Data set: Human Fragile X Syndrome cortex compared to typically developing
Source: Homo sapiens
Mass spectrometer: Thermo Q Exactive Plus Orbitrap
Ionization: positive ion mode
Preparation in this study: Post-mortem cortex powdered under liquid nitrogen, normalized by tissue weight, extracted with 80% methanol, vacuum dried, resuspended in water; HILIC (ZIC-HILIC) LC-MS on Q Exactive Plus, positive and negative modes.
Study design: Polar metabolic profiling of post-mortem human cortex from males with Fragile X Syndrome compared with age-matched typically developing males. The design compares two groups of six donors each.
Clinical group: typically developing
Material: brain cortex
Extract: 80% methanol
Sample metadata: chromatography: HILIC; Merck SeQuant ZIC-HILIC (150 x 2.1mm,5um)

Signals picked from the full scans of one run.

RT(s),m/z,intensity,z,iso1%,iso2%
434,215.154,6.7e5,-,-,-
434,185.111,6.4e5,-,-,-
435,160.133,1.6e6,-,-,-
435,72.081,9.3e5,-,-,-
437,146.118,6.2e6,1,8,-
437,213.123,1.1e6,-,-,-
438,244.129,2.1e6,1,12,-
438,274.187,1.7e6,1,12,-
438,243.109,1.2e6,1,10,-
441,166.053,9.2e5,-,-,-
446,246.181,1.2e6,1,13,-
447,104.071,2.4e6,1,5,-
447,98.985,1.2e6,-,-,-
449,203.103,1.9e6,1,9,-
449,203.053,1.8e6,1,8,-
449,215.154,6.3e5,-,-,-
450,247.058,1.8e6,1,7,-
450,262.128,1.6e6,1,13,-
450,86.097,7.9e5,-,-,-
453,270.120,9.5e5,1,11,-
454,254.069,1.1e6,1,9,5
456,146.165,7.2e5,-,-,-
459,174.087,1.5e6,-,-,-
459,122.027,8.8e5,-,-,-
460,205.068,1.6e7,1,6,1
462,233.063,2.5e6,1,8,-
463,113.108,2.3e6,-,-,-
463,277.096,8.7e5,-,-,-
465,156.077,4.7e6,-,-,-
465,74.097,4.1e6,-,-,-
465,183.086,7.8e5,-,-,-
466,260.171,1.0e6,1,11,-
466,74.061,9.5e5,-,-,-
467,191.103,3.8e6,1,8,-
467,247.140,3.4e6,1,9,-
469,132.077,6.2e7,-,-,-
469,104.107,4.3e6,-,-,-
469,274.092,2.1e6,1,12,-
469,102.055,1.7e6,-,-,-
469,290.134,8.6e5,1,13,-
470,120.066,7.8e6,-,-,-
470,176.092,1.8e6,1,8,-
470,123.055,1.3e6,-,-,-
472,88.076,2.8e6,-,-,-
472,310.113,1.3e6,1,17,11
472,292.102,9.4e5,1,14,-
472,332.095,6.3e5,-,-,-
473,156.077,2.7e7,1,8,-
473,114.066,5.0e6,-,-,-
473,280.092,3.9e6,-,-,-
475,133.074,4.8e6,-,-,-
475,336.087,2.3e6,1,9,-
476,258.110,1.9e8,1,9,1
476,110.072,1.1e7,1,5,-
476,120.066,1.0e7,1,5,-
476,102.055,3.0e6,-,-,-
476,74.061,2.9e6,-,-,-
476,362.083,1.5e6,1,12,-
476,296.066,1.1e6,-,-,-
477,104.107,6.1e6,1,5,-
477,184.073,1.0e6,-,-,-
477,259.107,7.1e5,-,-,-
479,114.066,8.7e6,-,-,-
479,348.070,1.9e6,-,-,-
480,90.055,2.6e7,1,4,-
480,133.074,1.3e7,-,-,-
480,515.212,1.2e6,-,-,-
482,132.063,1.6e6,-,-,-
482,132.028,1.3e6,-,-,-
482,284.106,9.6e5,-,-,-
483,132.088,1.8e6,-,-,-
485,389.179,2.9e6,-,-,-
485,132.126,1.7e6,-,-,-
487,90.055,3.8e7,1,4,-
487,133.074,1.8e7,-,-,-
487,132.060,4.2e6,-,-,-
489,264.149,1.5e6,-,-,-
490,132.077,1.7e9,1,0,-
490,133.080,7.7e7,1,2,-
492,90.055,4.0e7,1,4,-
492,133.074,1.9e7,-,-,-
492,114.066,1.7e7,1,5,-
492,147.076,6.8e6,-,-,-
492,130.050,5.9e6,-,-,-
492,87.056,8.4e5,-,-,-
493,263.146,1.7e7,-,-,-
493,154.059,1.3e6,-,-,-
495,129.066,5.1e6,-,-,-
495,136.048,1.1e6,-,-,-
496,134.077,9.3e5,-,-,-
497,132.081,1.1e7,-,-,-
499,132.061,3.0e6,-,-,-
499,343.164,1.1e6,-,-,-
499,130.054,8.9e5,-,-,-
499,115.051,8.1e5,-,-,-
500,132.092,2.6e6,-,-,-
502,147.076,1.1e8,-,-,-
502,84.045,2.7e7,-,-,-
502,151.048,7.3e5,-,-,-
503,129.066,1.2e7,1,5,-
